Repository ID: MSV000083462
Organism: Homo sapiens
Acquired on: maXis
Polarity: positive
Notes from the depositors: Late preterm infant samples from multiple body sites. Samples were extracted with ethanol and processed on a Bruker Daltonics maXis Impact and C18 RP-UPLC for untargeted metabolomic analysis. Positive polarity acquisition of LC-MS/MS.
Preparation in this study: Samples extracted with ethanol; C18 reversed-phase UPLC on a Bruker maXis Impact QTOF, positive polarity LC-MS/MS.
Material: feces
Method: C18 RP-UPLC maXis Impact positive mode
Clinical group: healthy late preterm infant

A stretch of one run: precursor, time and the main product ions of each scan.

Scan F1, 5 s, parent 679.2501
365.1364=100  337.1050=49  366.1408=22  338.1080=9  367.1388=3

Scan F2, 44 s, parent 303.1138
205.0390=100  187.0286=69  169.0183=27  157.0854=22  209.0691=13  303.1101=12  127.0072=12  206.0423=12  151.0273=11  191.0601=10  123.1172=10  114.0457=10  105.0315=10  133.0174=9  175.0297=9  115.0075=9  223.0517=9  207.0571=8  189.0400=8  201.0452=7  301.1769=7  267.0574=6  131.0022=6  149.0124=6  133.1026=6  163.0281=5  175.0892=5  228.0522=5  145.0182=5

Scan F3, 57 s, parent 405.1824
217.0765=100  245.0716=86  235.0872=41  199.0660=39  263.0824=39  218.0802=9  246.0748=7  227.0610=7  264.0849=6  341.1674=5  143.1072=4  181.0544=4  200.0701=4  236.0898=4  159.0346=3  359.1830=3  149.0580=2  191.0632=2  237.0876=2  228.0682=2  240.0924=2  247.0576=2  219.0758=1  225.1091=1  173.0506=1  265.0798=1  145.0182=1  125.0974=1  235.0234=1  243.0854=1  342.1685=1  215.0367=1  323.1569=1  205.0393=1  249.0748=1

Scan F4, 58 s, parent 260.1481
171.0870=100  180.0924=54  217.0765=50  118.0471=19  144.0630=18  199.0652=17  162.0833=15  127.0522=12  125.0964=10  235.0869=9  151.0715=6  181.0567=5  143.1079=5  191.0595=4  173.0495=4  107.0860=4  109.0419=4  159.0366=4  218.0761=3  145.0177=3  127.0067=3  172.0897=3  155.0400=3  135.0576=2  200.0696=2  147.0343=2  153.0701=2  141.0234=2  177.0456=2  129.0254=2  137.0259=2  150.0631=2  142.0647=1  165.0459=1  181.0857=1  240.0916=1

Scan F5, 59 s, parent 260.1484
171.0876=100  180.0924=56  217.0763=49  118.0477=23  199.0658=21  144.0632=19  127.0533=14  125.0963=12  162.0820=10  235.0875=10  151.0713=8  181.0564=6  107.0859=5  153.0699=4  177.0446=4  145.0177=4  173.0509=4  143.1076=4  109.0422=4  147.0345=4  191.0608=4  172.0900=4  83.0508=4  155.0381=3  159.0342=3  218.0807=3  135.0593=3  141.0231=2  165.0445=2  163.0319=2  215.0206=2  127.0074=2  142.0669=2  173.0831=2  71.0503=2  85.0649=2

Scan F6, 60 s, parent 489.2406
329.1298=100  311.1193=23  330.1338=17  205.0405=17  217.0778=16  187.0294=10  199.0670=8  223.0503=7  235.0867=7  312.1229=6  169.0186=4  347.1385=4  171.0872=3  143.1086=3  331.1370=2  125.0962=2  206.0461=2  180.0895=2  333.1248=1  149.0634=1  337.1031=1  257.0681=1  313.1313=1  218.0790=1  233.0446=1  359.1747=1  313.0816=1  327.1244=1

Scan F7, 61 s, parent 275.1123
275.1123=100  217.1059=23  217.0762=14  180.0915=10  171.0912=9  127.0533=6  259.1134=5  149.0605=5  163.0325=5  123.0779=5  151.0738=5  105.0359=4  173.0448=4  180.0641=4  118.0484=4  179.0599=4  199.0659=4  218.1080=4

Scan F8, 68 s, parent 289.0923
289.0917=100  231.0862=32  126.0562=12  215.0294=8  215.0616=6  184.9993=6  119.0468=5  115.0063=5  105.0342=5

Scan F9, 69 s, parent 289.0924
289.0929=100  231.0842=31  217.0777=13  126.0553=12  233.0726=12  123.0437=11  105.0336=11  215.0596=11  147.0470=9  95.0497=9  203.0604=6  201.0502=6  160.0570=6

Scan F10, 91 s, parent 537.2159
337.1090=100  338.1133=22  225.1138=11  223.0978=6  339.1152=3  365.1381=2  226.1190=1  243.0572=1

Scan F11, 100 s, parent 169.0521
111.0093=100  141.0567=41  126.0331=37  68.9975=15  111.0459=11  142.0623=5  109.0658=5  154.0284=5  109.0286=4  124.0140=4

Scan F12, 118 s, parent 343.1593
105.0349=100  163.0785=90  106.0391=11  164.0795=10  215.0290=5  95.0505=4  236.0564=4  217.0470=4  235.0598=4  149.0579=4

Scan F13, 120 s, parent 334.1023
149.0617=100  105.0350=31  150.0655=12  106.0364=3  215.0264=2  137.0622=2  151.0677=1  197.0187=1  167.0746=1  217.0404=1

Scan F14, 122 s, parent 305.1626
305.1620=100  137.0617=51  138.0653=4  181.0676=3  122.0403=3  197.0133=2  215.0250=2  131.0033=2  195.0837=2  217.0395=2  105.0369=1  121.0694=1  213.0921=1  199.0285=1

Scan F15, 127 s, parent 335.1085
333.1209=100  149.0626=60  275.1144=41  150.0661=31  105.0349=21  251.0853=10  215.0276=8  106.0377=7  207.0592=7  151.0676=7  277.1028=6  221.0731=6  203.0647=5  177.0472=5  276.1176=5  137.0609=4  233.0758=4  133.0175=4  285.0686=4  235.0589=3  163.0297=3  267.0617=3  195.0582=3  197.0174=3  265.1031=3  151.0295=3  167.0733=3  149.0144=3  151.0119=3  179.0021=2  287.1205=2

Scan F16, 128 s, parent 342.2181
105.0352=100  163.0779=80  103.0408=10  106.0380=9  164.0815=8  221.0731=8  235.0547=7  217.0384=7  193.1377=4  149.0580=4  175.0960=3  181.0199=3

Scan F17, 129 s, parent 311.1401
149.0625=100  103.0400=55  105.0352=42  133.0894=9  89.0613=8  87.0469=7  131.0745=5  175.1019=4  309.1348=4  131.0018=2  215.0308=2  89.0446=2  103.0742=2  221.0698=2  195.0621=2

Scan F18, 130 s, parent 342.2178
105.0353=100  163.0788=81  164.0810=12  217.0412=12  235.0535=9  103.0400=7  221.0755=7  106.0392=7  215.0246=6  203.0635=6  233.0763=5  197.0156=4  185.0515=4  87.0441=4  89.0651=4  285.0764=4  131.0727=3  181.0889=3

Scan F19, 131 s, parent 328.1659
103.0407=100  149.0625=34  105.0354=11  87.0452=9  163.0987=6  103.0764=5  104.0425=5  147.0676=4  89.0613=4  221.0745=3  131.0735=3  265.1323=3  191.0941=3  133.0877=3  235.1229=2  207.1250=2  119.0711=2  283.1718=2  121.0524=2  215.0275=2  121.0884=1  203.0649=1

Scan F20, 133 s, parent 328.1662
103.0408=100  149.0622=30  147.0676=10  87.0448=7  163.1005=6  103.0779=6  105.0367=6  104.0443=4  265.1326=4  133.0894=4  89.0608=3  207.1272=3  99.0447=2  191.0934=2  221.0792=2  285.0760=1  121.0877=1  131.0701=1  121.0489=1  309.1819=1

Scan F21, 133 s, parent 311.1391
149.0622=100  105.0352=45  103.0409=45  87.0445=10  103.0780=4  133.0860=4  89.0606=3  104.0442=3  147.0675=3  197.0120=3

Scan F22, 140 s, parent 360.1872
163.0791=100  181.0540=90  105.0350=63  219.0575=9  182.0565=9  149.0658=8  243.0568=6  341.2115=5  153.0605=5  110.0364=5

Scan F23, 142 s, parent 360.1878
163.0788=100  105.0349=78  181.0533=47  167.0742=11  201.0474=9  164.0797=9  261.0704=8  217.0762=7  153.0569=7  182.0570=7  149.0620=7  199.0684=6  219.0537=6  243.0602=6  140.0516=5  226.1132=5  125.0616=5

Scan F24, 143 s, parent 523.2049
337.1118=100  338.1149=20  209.0825=12  267.1272=4  281.1399=3  261.0728=2  307.1202=2  283.1542=2  337.0512=2

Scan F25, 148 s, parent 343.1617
163.0787=100  105.0357=94  185.0848=68  153.0580=45  154.0648=18  125.0609=11  170.0614=10  164.0825=10  323.2072=8  211.1501=4  106.0397=4  97.0330=3

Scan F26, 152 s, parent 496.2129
185.0849=100  153.0584=22  186.0880=13  209.0858=12  197.0853=9  227.0954=9  154.0642=7  194.0620=6  170.0613=6  251.1306=5  259.0707=5  133.0517=4  403.0989=4  167.0745=4  115.0414=4  281.1103=4  263.0965=3  268.0775=3  219.0234=3  237.0322=3  97.0305=2  251.1003=2  87.0467=2  223.0616=2  125.0631=2  232.0657=2  267.1288=2  313.0666=2  211.0564=2  178.0668=2  427.0981=2  195.0675=2  221.0856=2  445.1056=2  337.1115=1  189.0117=1

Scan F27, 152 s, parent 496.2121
185.0853=100  153.0585=22  186.0878=11  209.0852=10  251.1309=8  197.0855=7  154.0651=7  227.0979=6  268.0765=6  194.0611=5  133.0523=5  115.0420=5  170.0618=5  167.0748=4  263.0991=4  97.0303=4  403.0970=4  281.1055=4  283.1565=4  87.0457=3  125.0639=3  237.0344=3  259.0703=3  219.0208=2  232.0671=2  251.0977=2  223.0617=2  85.0310=2  337.1097=2  182.0614=2  178.0677=2  221.0842=2  445.1123=2  195.0692=2  198.0894=2  159.0002=1

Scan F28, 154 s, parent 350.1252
106.0677=100  160.0468=26  174.0597=22  192.0523=21  118.0673=21  114.0035=16  164.0564=15  114.0403=13  146.0632=13  185.0846=8  165.0681=7  107.0700=6  153.0576=6  162.0394=5  186.0900=4  137.0738=4  259.0949=4  121.0125=4  211.0775=4  137.0429=3  193.0607=3  91.0567=3  154.0636=3  125.0644=3  190.0367=3  96.0441=2  70.0673=2  79.0535=2  147.0294=2  142.0386=2  183.0883=2  175.0652=2  188.0657=2  189.0718=2  305.1017=2  187.0600=2

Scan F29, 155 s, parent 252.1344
116.1104=100  252.1341=97  102.0949=72  123.1214=59  84.0828=28  237.1622=27  105.0724=26  107.0507=25  95.0860=23  149.0987=22  156.0156=21  215.0280=20

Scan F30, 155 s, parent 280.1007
124.0897=100  204.0489=61  108.0468=60  156.0153=47  92.0515=34  213.1184=19  186.0381=13  122.0741=8  125.0922=8  110.0623=6  205.0513=6  95.0623=4  109.0495=4  125.0746=4  93.0562=4  157.0177=4  123.0810=4  214.1217=3  280.1007=3  206.0455=3  120.0584=3  107.0625=2  80.0513=2  158.0117=2  65.0404=2  187.0409=1  81.0465=1
